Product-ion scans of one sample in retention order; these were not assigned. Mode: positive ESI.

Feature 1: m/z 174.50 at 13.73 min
m_z = np.array([172.097, 170.097, 169.083, 165.064, 163.039, 162.107, 159.098, 158.148, 156.057, 155.095, 149.022, 135.042, 121.100, 89.059])
h = np.array([38, 60, 44, 30, 44, 96, 32, 38, 36, 30, 100, 47, 33, 35])

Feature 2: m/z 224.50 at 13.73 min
m_z = np.array([211.168, 205.159, 193.158, 176.150, 175.147, 151.144, 149.022, 133.101, 119.085, 109.100, 95.084, 81.068, 67.053, 55.053])
h = np.array([65, 29, 72, 23, 100, 20, 31, 31, 20, 32, 49, 33, 26, 27])

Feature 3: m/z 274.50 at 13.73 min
m_z = np.array([267.155, 266.153, 251.186, 250.178, 205.086, 202.050, 201.047, 195.104, 173.054, 171.038, 150.027, 149.024])
h = np.array([5, 25, 5, 7, 6, 10, 63, 5, 6, 4, 12, 100])

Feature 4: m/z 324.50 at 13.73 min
m_z = np.array([320.296, 318.276, 275.192, 261.055, 260.046, 241.236, 240.233, 231.046, 230.037, 217.018, 147.119, 137.060, 112.895, 91.054])
h = np.array([20, 13, 10, 19, 13, 16, 100, 11, 10, 12, 9, 16, 10, 9])

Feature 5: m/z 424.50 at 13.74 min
m_z = np.array([416.315, 415.306, 414.297, 413.184, 411.240, 409.167, 405.259, 387.185, 341.015, 339.273, 223.135, 213.159, 207.031, 105.069])
h = np.array([32, 40, 100, 16, 23, 55, 16, 32, 13, 16, 13, 13, 12, 15])

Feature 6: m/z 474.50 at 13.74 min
m_z = np.array([471.252, 465.252, 455.242, 446.125, 445.121, 429.089, 369.122, 341.020, 315.055, 235.097, 228.197, 223.133, 221.086, 217.019])
h = np.array([60, 53, 42, 44, 92, 45, 51, 100, 41, 45, 75, 49, 49, 60])

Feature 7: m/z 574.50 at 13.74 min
m_z = np.array([572.295, 571.288, 570.329, 569.286, 568.340, 565.310, 559.291, 557.272, 553.312, 534.312, 358.279, 357.277, 315.053, 217.017])
h = np.array([28, 55, 27, 53, 29, 24, 59, 58, 31, 26, 27, 100, 46, 70])

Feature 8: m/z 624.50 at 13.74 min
m_z = np.array([620.344, 613.367, 612.185, 611.183, 610.358, 610.182, 607.299, 444.310, 434.327, 426.300, 416.315, 415.319, 401.338, 355.070])
h = np.array([27, 29, 47, 45, 29, 98, 26, 29, 35, 39, 100, 82, 58, 70])

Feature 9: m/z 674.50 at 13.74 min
m_z = np.array([667.326, 666.335, 665.323, 664.405, 661.338, 659.304, 658.303, 657.339, 656.372, 653.361, 652.344, 651.341, 482.272, 429.088])
h = np.array([28, 24, 66, 18, 21, 24, 47, 17, 16, 18, 45, 100, 22, 18])

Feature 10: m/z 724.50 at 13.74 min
m_z = np.array([721.333, 716.311, 715.301, 712.366, 710.336, 709.371, 705.424, 705.322, 704.374, 703.282, 702.372, 702.131, 701.386, 675.292])
h = np.array([83, 64, 99, 71, 60, 100, 58, 60, 81, 62, 57, 64, 58, 59])

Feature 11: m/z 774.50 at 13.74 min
m_z = np.array([768.436, 766.390, 764.407, 763.393, 762.914, 762.718, 756.428, 755.418, 754.982, 684.357, 184.075, 159.093, 129.105, 120.081])
h = np.array([75, 78, 72, 76, 79, 63, 97, 61, 73, 68, 64, 70, 68, 100])

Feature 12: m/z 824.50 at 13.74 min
m_z = np.array([818.489, 816.423, 813.066, 811.435, 806.372, 804.968, 804.450, 803.293, 763.397, 762.903, 159.090, 129.103, 120.083, 86.097])
h = np.array([92, 47, 49, 48, 47, 50, 66, 42, 55, 72, 80, 72, 100, 49])

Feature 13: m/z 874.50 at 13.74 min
m_z = np.array([866.463, 855.563, 854.911, 854.351, 853.020, 852.432, 839.442, 702.329, 684.368, 416.219, 159.092, 129.101, 120.082, 86.097])
h = np.array([65, 62, 57, 88, 68, 57, 65, 71, 61, 100, 89, 94, 82, 60])

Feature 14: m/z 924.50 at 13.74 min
m_z = np.array([921.120, 917.224, 913.431, 912.481, 911.955, 910.915, 909.538, 909.447, 909.318, 909.003, 908.835, 908.116, 906.732, 120.080])
h = np.array([58, 50, 50, 66, 66, 66, 53, 64, 48, 48, 67, 100, 59, 60])

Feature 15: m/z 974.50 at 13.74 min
m_z = np.array([974.493, 972.217, 972.092, 971.983, 970.706, 970.587, 969.948, 961.757, 956.993, 953.480, 944.485, 702.340, 416.217, 120.081])
h = np.array([69, 51, 79, 67, 43, 96, 62, 39, 47, 44, 39, 54, 100, 42])

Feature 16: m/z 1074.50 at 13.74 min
m_z = np.array([1070.600, 1069.932, 1069.603, 1067.762, 1064.817, 1064.023, 1056.580, 1056.252, 1054.588, 1052.495, 1046.265, 657.245, 416.216, 366.144])
h = np.array([75, 71, 93, 100, 78, 88, 92, 89, 71, 79, 68, 74, 91, 87])

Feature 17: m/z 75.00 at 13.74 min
m_z = np.array([73.062, 69.042, 65.037, 61.027, 60.082, 60.049, 59.048, 53.037, 53.002])
h = np.array([5, 14, 10, 10, 7, 20, 100, 12, 13])

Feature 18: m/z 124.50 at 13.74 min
m_z = np.array([122.098, 121.099, 121.027, 119.088, 118.086, 89.063, 80.049, 77.039, 73.066, 70.066, 65.040, 61.026, 59.050, 58.066])
h = np.array([13, 20, 23, 18, 100, 14, 14, 17, 24, 14, 20, 14, 42, 57])

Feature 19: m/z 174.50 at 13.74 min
m_z = np.array([164.141, 162.116, 158.105, 154.094, 152.143, 149.023, 141.068, 135.045, 133.069, 117.063, 106.071, 105.073, 93.060, 67.054])
h = np.array([37, 38, 23, 20, 35, 92, 22, 100, 24, 30, 22, 26, 24, 20])

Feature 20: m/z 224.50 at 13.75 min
m_z = np.array([211.170, 205.161, 193.160, 175.149, 149.025, 133.103, 119.086, 109.102, 95.086, 83.086, 81.070, 69.071, 67.055, 55.055])
h = np.array([50, 32, 69, 100, 22, 26, 19, 45, 84, 25, 49, 19, 48, 30])

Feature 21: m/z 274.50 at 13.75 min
m_z = np.array([270.277, 268.185, 266.154, 251.182, 250.180, 205.087, 202.051, 201.048, 195.101, 173.053, 150.028, 149.024])
h = np.array([4, 5, 26, 6, 8, 7, 8, 59, 4, 7, 11, 100])

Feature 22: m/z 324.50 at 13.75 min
m_z = np.array([321.294, 320.295, 318.275, 315.128, 311.166, 301.128, 283.176, 277.214, 261.054, 260.048, 241.238, 240.231, 217.015, 137.059])
h = np.array([12, 26, 20, 10, 9, 11, 11, 15, 15, 15, 18, 100, 17, 15])

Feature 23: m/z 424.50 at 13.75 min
m_z = np.array([416.316, 415.306, 415.165, 414.300, 412.305, 410.175, 409.163, 407.187, 388.184, 387.180, 339.273, 267.126, 121.064, 105.069])
h = np.array([31, 40, 25, 100, 17, 28, 99, 25, 17, 80, 23, 17, 26, 39])

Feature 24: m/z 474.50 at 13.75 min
m_z = np.array([454.312, 445.122, 429.087, 369.121, 342.021, 341.017, 315.055, 285.044, 250.181, 235.098, 228.195, 221.085, 217.016, 137.060])
h = np.array([45, 74, 66, 37, 42, 88, 49, 39, 39, 44, 100, 47, 53, 44])

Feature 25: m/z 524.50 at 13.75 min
m_z = np.array([522.319, 521.312, 519.286, 519.146, 518.301, 515.262, 514.264, 512.269, 505.321, 503.115, 414.301, 321.249, 282.053, 281.052])
h = np.array([27, 92, 36, 26, 37, 27, 27, 62, 27, 28, 100, 35, 29, 95])

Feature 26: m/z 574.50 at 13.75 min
m_z = np.array([571.304, 569.293, 559.293, 558.296, 557.269, 556.276, 555.282, 551.294, 551.222, 471.266, 455.104, 357.274, 315.051, 217.014])
h = np.array([44, 76, 100, 58, 71, 56, 57, 39, 50, 37, 46, 86, 51, 67])

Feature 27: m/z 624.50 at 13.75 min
m_z = np.array([620.336, 613.305, 612.181, 611.185, 610.183, 608.286, 607.285, 444.309, 426.299, 416.315, 415.321, 401.344, 383.330, 355.069])
h = np.array([44, 34, 54, 61, 89, 40, 64, 38, 37, 100, 75, 50, 32, 63])

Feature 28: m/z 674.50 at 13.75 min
m_z = np.array([671.340, 666.343, 665.326, 662.314, 661.332, 660.415, 660.321, 659.298, 658.304, 657.383, 656.390, 653.357, 652.354, 651.351])
h = np.array([19, 29, 44, 15, 23, 16, 22, 30, 49, 18, 18, 29, 40, 100])

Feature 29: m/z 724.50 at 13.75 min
m_z = np.array([721.325, 719.387, 717.361, 715.429, 715.305, 712.373, 711.296, 710.363, 709.363, 705.314, 703.299, 703.209, 701.339, 675.310])
h = np.array([43, 51, 50, 44, 100, 52, 43, 43, 51, 46, 42, 40, 58, 43])

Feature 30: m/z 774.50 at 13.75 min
m_z = np.array([769.437, 765.378, 764.375, 762.904, 761.363, 760.263, 759.468, 758.233, 755.394, 751.343, 737.462, 159.091, 129.102, 120.080])
h = np.array([54, 100, 47, 60, 58, 50, 49, 69, 62, 77, 46, 55, 45, 66])

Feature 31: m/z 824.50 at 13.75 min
m_z = np.array([822.437, 818.425, 815.420, 811.410, 809.407, 807.380, 805.434, 804.451, 794.379, 159.093, 129.103, 120.081, 86.096, 70.065])
h = np.array([47, 50, 82, 57, 76, 48, 81, 71, 48, 77, 71, 100, 60, 50])

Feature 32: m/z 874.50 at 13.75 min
m_z = np.array([865.547, 856.936, 856.494, 855.856, 855.560, 855.440, 854.439, 854.290, 853.086, 852.444, 416.212, 159.093, 129.103, 120.082])
h = np.array([40, 43, 49, 43, 43, 61, 100, 52, 53, 42, 41, 47, 43, 64])

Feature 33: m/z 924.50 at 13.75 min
m_z = np.array([919.492, 918.461, 914.762, 913.508, 913.258, 910.794, 910.712, 910.470, 909.345, 909.260, 908.049, 906.169, 129.101, 120.080])
h = np.array([78, 62, 66, 86, 61, 67, 93, 81, 79, 68, 100, 62, 65, 62])

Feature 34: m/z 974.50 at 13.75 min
m_z = np.array([972.968, 972.154, 972.039, 971.955, 971.873, 971.389, 970.587, 970.479, 969.426, 967.179, 965.556, 958.046, 702.341, 416.216])
h = np.array([45, 47, 38, 43, 42, 34, 47, 43, 44, 35, 35, 41, 44, 100])

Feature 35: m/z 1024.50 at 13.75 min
m_z = np.array([1015.795, 1014.467, 1012.531, 1009.737, 1008.526, 1008.316, 1007.096, 1006.795, 1006.613, 1005.544, 1005.331, 1005.199, 1005.125, 416.216])
h = np.array([50, 50, 50, 52, 61, 51, 70, 100, 94, 77, 77, 75, 53, 49])

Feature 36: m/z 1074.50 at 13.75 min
m_z = np.array([1071.389, 1070.251, 1069.914, 1061.917, 1057.307, 1056.565, 1056.242, 1053.317, 657.243, 416.212, 366.133])
h = np.array([55, 70, 76, 55, 61, 75, 51, 51, 57, 100, 63])

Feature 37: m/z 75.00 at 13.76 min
m_z = np.array([65.037, 61.027, 60.081, 60.053, 59.048, 53.000])
h = np.array([6, 11, 5, 6, 100, 13])

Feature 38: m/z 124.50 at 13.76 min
m_z = np.array([122.096, 122.041, 121.029, 118.088, 115.057, 114.093, 109.013, 107.074, 73.065, 72.082, 65.040, 59.072, 59.050, 58.066])
h = np.array([14, 9, 19, 100, 17, 14, 16, 14, 11, 13, 19, 15, 37, 19])

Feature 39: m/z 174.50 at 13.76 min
m_z = np.array([170.096, 167.081, 163.078, 163.040, 162.116, 153.061, 149.027, 145.101, 135.044, 132.080, 105.071, 93.070, 91.055, 81.071])
h = np.array([45, 35, 41, 95, 36, 34, 100, 37, 35, 43, 42, 36, 37, 37])

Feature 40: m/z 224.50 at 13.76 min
m_z = np.array([211.171, 205.160, 193.160, 176.153, 175.148, 151.148, 149.023, 133.102, 109.102, 95.086, 83.087, 81.070, 67.055, 55.055])
h = np.array([51, 23, 62, 19, 100, 22, 26, 33, 46, 81, 20, 42, 34, 27])

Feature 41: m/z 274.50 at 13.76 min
m_z = np.array([266.152, 251.193, 250.176, 205.086, 202.051, 201.047, 195.104, 173.052, 150.026, 149.023])
h = np.array([17, 4, 8, 11, 7, 52, 5, 5, 14, 100])

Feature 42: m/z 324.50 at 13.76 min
m_z = np.array([321.158, 320.294, 319.280, 317.232, 283.172, 277.215, 261.051, 260.045, 240.229, 217.017, 177.119, 137.057, 121.101, 112.893])
h = np.array([12, 28, 16, 17, 15, 20, 12, 23, 100, 14, 12, 12, 12, 14])

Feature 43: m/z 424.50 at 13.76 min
m_z = np.array([416.314, 415.304, 414.302, 410.170, 409.162, 405.211, 389.189, 388.183, 387.183, 339.270, 267.125, 129.054, 121.065, 105.071])
h = np.array([25, 36, 100, 27, 80, 16, 16, 21, 86, 16, 27, 17, 32, 50])

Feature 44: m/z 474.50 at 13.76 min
m_z = np.array([471.243, 454.308, 445.120, 429.091, 342.017, 341.020, 315.050, 281.051, 235.095, 228.193, 221.084, 217.017, 207.032, 137.061])
h = np.array([41, 39, 55, 52, 37, 100, 45, 36, 37, 72, 60, 71, 36, 65])

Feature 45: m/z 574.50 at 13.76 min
m_z = np.array([572.312, 571.278, 569.327, 568.331, 567.254, 559.278, 558.284, 557.267, 555.283, 470.260, 357.275, 315.051, 285.041, 217.015])
h = np.array([50, 42, 53, 40, 35, 47, 40, 44, 43, 40, 100, 89, 39, 66])

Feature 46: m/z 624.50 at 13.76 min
m_z = np.array([620.340, 615.187, 613.368, 612.181, 611.187, 610.180, 607.298, 444.316, 426.299, 417.322, 416.317, 415.320, 401.341, 355.069])
h = np.array([38, 34, 44, 52, 56, 100, 49, 33, 42, 35, 90, 56, 47, 69])

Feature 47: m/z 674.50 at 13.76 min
m_z = np.array([672.429, 666.340, 665.336, 663.389, 663.303, 661.320, 660.444, 660.310, 658.292, 656.366, 654.344, 653.359, 652.358, 651.355])
h = np.array([21, 17, 53, 19, 20, 19, 18, 22, 40, 21, 16, 27, 59, 100])

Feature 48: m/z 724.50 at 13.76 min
m_z = np.array([721.335, 717.351, 716.311, 715.310, 712.359, 710.338, 709.378, 707.353, 703.300, 702.335, 701.362, 701.308, 675.295, 673.340])
h = np.array([45, 65, 65, 92, 100, 54, 55, 59, 48, 53, 50, 44, 66, 44])

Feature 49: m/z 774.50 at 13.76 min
m_z = np.array([769.996, 766.368, 765.369, 763.420, 762.877, 761.224, 758.221, 757.357, 755.420, 731.393, 159.087, 129.099, 120.078, 86.094])
h = np.array([72, 92, 100, 100, 93, 78, 87, 69, 71, 68, 95, 75, 100, 81])

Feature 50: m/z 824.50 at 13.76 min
m_z = np.array([824.498, 813.399, 809.898, 809.404, 807.335, 806.737, 805.608, 805.438, 803.433, 803.291, 159.090, 129.101, 120.080, 86.096])
h = np.array([45, 63, 49, 52, 48, 46, 62, 72, 50, 74, 64, 66, 100, 59])

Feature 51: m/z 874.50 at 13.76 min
m_z = np.array([866.460, 863.576, 858.437, 855.656, 855.123, 853.381, 851.953, 851.428, 850.438, 416.214, 159.091, 129.103, 120.080, 86.096])
h = np.array([50, 66, 52, 51, 85, 75, 56, 50, 49, 95, 67, 76, 100, 54])

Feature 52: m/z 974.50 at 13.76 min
m_z = np.array([974.510, 972.922, 972.534, 972.049, 971.962, 971.858, 971.738, 971.423, 970.896, 970.715, 970.548, 967.287, 702.340, 416.216])
h = np.array([44, 47, 44, 69, 46, 55, 48, 47, 94, 56, 39, 53, 43, 100])

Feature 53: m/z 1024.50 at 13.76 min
m_z = np.array([1012.521, 1010.557, 1009.815, 1008.383, 1008.287, 1008.075, 1006.857, 1006.662, 1005.276, 1005.157, 1003.955, 1003.753, 1002.410, 1001.942])
h = np.array([42, 39, 45, 50, 57, 59, 70, 100, 63, 48, 45, 63, 39, 40])

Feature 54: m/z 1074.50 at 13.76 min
m_z = np.array([1066.822, 1065.260, 1064.954, 1062.947, 1058.535, 1056.587, 1056.263, 1050.890, 657.239, 416.212])
h = np.array([66, 55, 74, 58, 61, 64, 75, 50, 53, 100])

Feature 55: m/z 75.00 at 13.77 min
m_z = np.array([72.080, 70.065, 69.045, 61.032, 60.079, 60.051, 59.048, 55.052, 54.036, 53.011, 53.002])
h = np.array([5, 12, 17, 12, 10, 7, 100, 12, 5, 7, 5])

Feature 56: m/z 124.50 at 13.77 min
m_z = np.array([122.097, 121.029, 119.086, 118.086, 114.092, 108.083, 107.073, 93.037, 73.066, 72.082, 70.068, 59.074, 59.049, 58.065])
h = np.array([33, 46, 15, 100, 12, 19, 16, 11, 29, 18, 14, 29, 47, 56])

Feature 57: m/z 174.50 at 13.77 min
m_z = np.array([172.106, 165.093, 163.043, 159.074, 156.084, 152.144, 150.028, 149.023, 135.045, 133.068, 118.069, 117.065, 91.055, 84.959])
h = np.array([53, 44, 57, 49, 63, 66, 51, 100, 99, 43, 55, 43, 57, 60])

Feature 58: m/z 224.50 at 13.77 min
m_z = np.array([211.167, 193.157, 176.150, 175.147, 149.022, 147.116, 133.100, 119.084, 109.100, 95.084, 83.085, 81.069, 67.053, 55.054])
h = np.array([50, 80, 26, 100, 54, 24, 33, 25, 38, 89, 32, 48, 54, 33])

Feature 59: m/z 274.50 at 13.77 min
m_z = np.array([266.153, 205.085, 202.049, 201.046, 150.025, 149.023, 121.027])
h = np.array([15, 5, 6, 44, 13, 100, 4])

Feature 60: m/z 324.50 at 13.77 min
m_z = np.array([320.293, 318.277, 317.043, 301.143, 283.174, 279.093, 277.215, 255.200, 241.235, 240.230, 217.013, 197.927, 185.107, 137.060])
h = np.array([32, 29, 13, 21, 15, 21, 13, 14, 17, 100, 13, 14, 14, 14])

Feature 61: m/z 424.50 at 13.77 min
m_z = np.array([416.317, 415.312, 415.179, 414.302, 411.215, 410.176, 409.167, 387.179, 363.254, 267.119, 185.118, 147.067, 121.066, 105.071])
h = np.array([19, 30, 20, 84, 28, 25, 100, 76, 17, 16, 28, 16, 44, 44])

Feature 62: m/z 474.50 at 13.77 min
m_z = np.array([470.271, 455.231, 454.295, 446.117, 445.118, 429.090, 341.018, 315.052, 235.095, 228.193, 221.084, 217.016, 207.029, 137.059])
h = np.array([31, 42, 35, 38, 100, 48, 67, 29, 36, 38, 46, 54, 29, 36])

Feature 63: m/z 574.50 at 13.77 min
m_z = np.array([571.289, 570.294, 569.291, 568.253, 564.318, 560.311, 559.301, 557.285, 556.287, 555.302, 553.269, 357.279, 315.055, 217.019])
h = np.array([62, 46, 79, 39, 62, 39, 74, 81, 52, 45, 52, 100, 81, 76])

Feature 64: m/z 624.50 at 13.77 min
m_z = np.array([620.336, 615.187, 613.315, 612.181, 611.187, 610.183, 607.290, 444.312, 428.318, 426.298, 416.316, 415.318, 401.341, 355.073])
h = np.array([58, 33, 63, 83, 84, 100, 77, 39, 44, 40, 81, 75, 56, 73])

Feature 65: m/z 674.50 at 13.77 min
m_z = np.array([672.309, 667.320, 666.332, 665.330, 661.311, 660.415, 660.303, 659.305, 658.301, 655.335, 653.376, 652.360, 651.351, 651.247])
h = np.array([20, 22, 24, 58, 16, 18, 42, 23, 35, 16, 19, 35, 100, 17])

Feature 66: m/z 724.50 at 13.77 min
m_z = np.array([721.347, 717.349, 716.321, 715.316, 713.361, 712.408, 711.459, 710.352, 709.364, 705.310, 704.344, 703.284, 701.362, 684.368])
h = np.array([50, 37, 56, 100, 42, 56, 34, 51, 64, 40, 47, 42, 39, 40])

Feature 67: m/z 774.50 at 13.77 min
m_z = np.array([766.395, 763.403, 763.034, 762.893, 762.403, 762.251, 759.966, 759.359, 758.211, 756.425, 752.396, 751.335, 120.077, 86.094])
h = np.array([56, 56, 63, 62, 63, 65, 61, 61, 89, 100, 57, 73, 84, 72])

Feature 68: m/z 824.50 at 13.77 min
m_z = np.array([821.420, 813.359, 810.414, 809.415, 806.697, 805.417, 804.458, 801.830, 797.432, 762.905, 159.093, 129.102, 120.082, 86.096])
h = np.array([64, 53, 51, 55, 49, 63, 51, 53, 60, 62, 93, 90, 100, 64])

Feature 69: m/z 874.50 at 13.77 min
m_z = np.array([870.563, 869.466, 863.972, 859.474, 857.060, 854.413, 854.313, 854.187, 852.661, 762.905, 416.213, 159.093, 129.103, 120.081])
h = np.array([52, 53, 79, 57, 51, 68, 53, 61, 69, 71, 100, 52, 57, 75])

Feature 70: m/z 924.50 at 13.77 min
m_z = np.array([911.972, 911.518, 911.245, 910.823, 910.748, 909.674, 909.425, 909.035, 908.430, 908.195, 907.999, 907.461, 906.453, 120.080])
h = np.array([49, 55, 44, 45, 44, 52, 100, 44, 49, 78, 75, 54, 43, 43])

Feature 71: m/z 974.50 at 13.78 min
m_z = np.array([972.065, 971.945, 971.734, 971.536, 970.960, 970.728, 970.606, 969.222, 967.507, 966.912, 702.340, 416.215, 248.125, 120.079])
h = np.array([51, 73, 55, 55, 46, 58, 42, 44, 45, 45, 59, 100, 47, 44])

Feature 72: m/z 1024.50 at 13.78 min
m_z = np.array([1021.589, 1019.517, 1011.316, 1010.441, 1010.255, 1009.619, 1008.230, 1007.769, 1006.871, 1006.681, 1006.543, 1005.323, 1003.888, 416.215])
h = np.array([31, 32, 30, 35, 30, 41, 48, 44, 38, 100, 34, 31, 35, 29])

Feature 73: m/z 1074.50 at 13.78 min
m_z = np.array([1070.254, 1069.933, 1063.578, 1062.032, 1056.581, 1052.888, 657.232, 416.217])
h = np.array([62, 46, 72, 47, 70, 60, 49, 100])

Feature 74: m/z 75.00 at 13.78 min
m_z = np.array([73.068, 72.081, 70.068, 69.045, 63.997, 61.032, 60.079, 60.050, 59.050, 58.992, 55.054, 53.040, 53.001])
h = np.array([5, 5, 5, 7, 4, 22, 6, 9, 100, 4, 6, 5, 10])

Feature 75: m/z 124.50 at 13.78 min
m_z = np.array([121.028, 118.086, 111.090, 93.054, 91.057, 84.958, 73.066, 72.079, 70.065, 66.042, 65.039, 59.072, 59.048, 58.065])
h = np.array([35, 100, 11, 14, 13, 11, 23, 16, 15, 12, 32, 20, 48, 61])

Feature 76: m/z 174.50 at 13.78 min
m_z = np.array([170.099, 158.155, 158.099, 149.024, 135.112, 135.045, 133.066, 128.062, 107.077, 105.069, 95.087, 93.068, 84.960, 55.055])
h = np.array([41, 35, 43, 100, 35, 61, 35, 36, 34, 45, 39, 35, 42, 34])

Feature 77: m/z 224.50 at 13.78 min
m_z = np.array([211.167, 205.159, 193.160, 175.148, 149.023, 133.103, 119.086, 109.101, 95.086, 83.086, 81.070, 69.071, 67.055, 55.055])
h = np.array([64, 39, 83, 100, 34, 30, 22, 49, 95, 31, 60, 21, 50, 36])

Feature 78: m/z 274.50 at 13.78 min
m_z = np.array([266.151, 250.177, 205.085, 202.048, 201.045, 195.100, 173.049, 150.025, 149.022])
h = np.array([13, 6, 8, 10, 53, 7, 5, 9, 100])

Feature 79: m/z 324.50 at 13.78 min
m_z = np.array([320.299, 319.207, 318.280, 317.218, 299.185, 279.099, 277.218, 275.201, 241.238, 240.232, 217.019, 183.176, 137.060, 112.896])
h = np.array([24, 12, 10, 22, 10, 10, 13, 10, 21, 100, 15, 14, 25, 11])

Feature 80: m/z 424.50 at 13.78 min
m_z = np.array([416.311, 415.304, 414.302, 411.176, 410.171, 409.166, 388.183, 387.179, 267.125, 186.122, 185.118, 139.112, 121.065, 105.070])
h = np.array([22, 24, 77, 18, 22, 83, 16, 81, 22, 15, 100, 26, 34, 41])

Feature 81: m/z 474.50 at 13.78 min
m_z = np.array([471.245, 470.271, 455.238, 454.301, 445.122, 429.090, 427.280, 341.018, 315.048, 235.093, 228.196, 221.084, 217.015, 137.058])
h = np.array([47, 45, 36, 37, 63, 60, 34, 100, 40, 36, 40, 47, 80, 67])

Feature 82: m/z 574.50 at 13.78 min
m_z = np.array([571.287, 569.318, 567.285, 565.314, 561.313, 559.295, 557.291, 555.310, 553.325, 470.271, 357.281, 315.053, 285.044, 217.017])
h = np.array([93, 62, 49, 59, 71, 100, 73, 63, 59, 50, 94, 52, 47, 94])

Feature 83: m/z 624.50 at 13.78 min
m_z = np.array([620.359, 615.180, 612.182, 611.337, 611.183, 610.175, 607.289, 444.308, 434.325, 428.313, 416.316, 415.320, 401.348, 355.069])
h = np.array([51, 36, 55, 35, 86, 98, 77, 36, 36, 56, 100, 67, 40, 61])

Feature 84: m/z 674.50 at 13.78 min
m_z = np.array([672.433, 668.348, 667.309, 665.324, 663.365, 662.324, 661.334, 660.314, 659.308, 658.300, 653.354, 652.353, 651.342, 429.082])
h = np.array([10, 12, 11, 41, 11, 13, 20, 34, 22, 25, 22, 35, 100, 12])

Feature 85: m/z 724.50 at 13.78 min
m_z = np.array([721.348, 717.370, 715.308, 714.267, 713.344, 712.387, 710.385, 709.369, 707.391, 703.321, 703.212, 702.352, 701.324, 648.934])
h = np.array([64, 54, 100, 53, 76, 93, 52, 72, 69, 63, 50, 51, 58, 58])

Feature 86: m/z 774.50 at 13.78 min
m_z = np.array([772.417, 769.465, 769.323, 768.499, 765.367, 763.396, 762.376, 761.385, 759.422, 759.211, 754.422, 725.411, 159.087, 120.080])
h = np.array([70, 85, 49, 49, 89, 100, 71, 57, 54, 50, 53, 49, 55, 89])

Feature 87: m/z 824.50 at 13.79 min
m_z = np.array([818.334, 816.420, 815.413, 810.337, 809.386, 808.832, 806.338, 804.453, 803.292, 762.898, 159.090, 129.102, 120.082, 86.097])
h = np.array([47, 46, 78, 52, 100, 48, 66, 70, 66, 49, 90, 85, 93, 69])

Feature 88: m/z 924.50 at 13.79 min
m_z = np.array([915.478, 913.360, 911.444, 910.807, 910.670, 909.558, 909.423, 908.879, 908.268, 908.137, 907.978, 907.252, 902.767, 120.080])
h = np.array([47, 56, 53, 65, 77, 47, 100, 55, 61, 66, 49, 55, 45, 61])

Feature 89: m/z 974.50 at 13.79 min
m_z = np.array([972.391, 972.190, 972.085, 971.971, 971.839, 971.710, 971.516, 971.177, 970.563, 965.410, 960.509, 944.461, 702.339, 416.214])
h = np.array([31, 41, 37, 100, 30, 34, 31, 35, 67, 35, 33, 35, 36, 88])

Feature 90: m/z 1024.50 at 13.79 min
m_z = np.array([1020.812, 1010.256, 1009.671, 1008.600, 1008.493, 1008.229, 1007.523, 1006.873, 1006.790, 1006.569, 1005.416, 1005.271, 1002.539, 366.141])
h = np.array([37, 31, 41, 31, 31, 45, 35, 42, 31, 100, 36, 58, 31, 37])

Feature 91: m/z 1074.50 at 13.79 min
m_z = np.array([1070.268, 1069.944, 1067.569, 1063.059, 1061.208, 1056.563, 1055.919, 1052.328, 1051.524, 702.350, 416.218])
h = np.array([42, 38, 40, 38, 37, 42, 38, 41, 45, 38, 100])

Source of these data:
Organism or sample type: Homo sapiens
MS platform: TripleTOF 5600+
Study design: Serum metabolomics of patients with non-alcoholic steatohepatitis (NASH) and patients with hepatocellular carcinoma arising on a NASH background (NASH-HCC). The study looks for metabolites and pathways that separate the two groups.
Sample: method: SWATH positive mode; material: serum; clinical group: NASH without carcinoma
Study: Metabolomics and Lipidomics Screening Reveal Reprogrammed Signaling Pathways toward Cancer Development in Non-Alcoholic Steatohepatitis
